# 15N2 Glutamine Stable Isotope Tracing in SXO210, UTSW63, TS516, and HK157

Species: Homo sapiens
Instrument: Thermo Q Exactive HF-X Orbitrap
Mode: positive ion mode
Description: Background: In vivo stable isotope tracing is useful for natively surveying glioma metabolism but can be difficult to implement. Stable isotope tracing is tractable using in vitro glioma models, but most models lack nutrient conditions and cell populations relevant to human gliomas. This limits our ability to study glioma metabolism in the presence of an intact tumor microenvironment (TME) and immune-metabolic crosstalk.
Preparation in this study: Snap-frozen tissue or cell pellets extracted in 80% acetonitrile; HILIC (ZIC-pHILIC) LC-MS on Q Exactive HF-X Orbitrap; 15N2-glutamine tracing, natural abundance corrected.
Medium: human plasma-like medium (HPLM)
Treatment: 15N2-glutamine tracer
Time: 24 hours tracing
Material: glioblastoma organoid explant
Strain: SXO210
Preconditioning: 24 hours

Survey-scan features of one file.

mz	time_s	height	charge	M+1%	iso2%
190.049	66	6.8e5	-	-	-
173.132	66	6.6e5	-	-	-
234.076	66	6.4e5	-	-	-
191.142	66	5.5e5	-	-	-
223.063	66	5.3e5	-	-	-
105.070	67	8.0e5	-	-	-
427.304	67	7.7e5	-	-	-
802.274	67	7.3e5	1	39	-
557.411	67	6.8e5	-	-	-
760.263	67	6.4e5	-	-	-
383.278	67	6.2e5	-	-	-
101.059	67	6.2e5	-	-	-
458.345	67	6.2e5	-	-	-
170.117	67	6.0e5	-	-	-
280.175	67	5.5e5	-	-	-
610.182	67	5.5e5	-	-	-
810.556	67	5.5e5	-	-	-
111.080	67	5.4e5	-	-	-
93.070	67	5.0e5	-	-	-
273.169	67	5.0e5	-	-	-
614.482	67	4.9e5	-	-	-
163.075	67	4.9e5	-	-	-
123.116	67	4.8e5	-	-	-
228.231	67	4.6e5	-	-	-
860.666	67	4.4e5	-	-	-
405.260	67	4.3e5	-	-	-
83.049	67	4.2e5	-	-	-
449.286	67	4.2e5	-	-	-
117.070	67	3.9e5	-	-	-
441.206	67	3.0e5	-	-	-
644.492	67	2.3e5	-	-	-
208.169	68	8.5e5	-	-	-
115.075	68	7.7e5	-	-	-
133.064	68	7.6e5	-	-	-
667.476	68	7.0e5	-	-	-
211.168	68	6.9e5	-	-	-
591.427	68	6.8e5	-	-	-
491.372	68	6.4e5	-	-	-
193.158	68	6.2e5	-	-	-
796.541	68	5.7e5	-	-	-
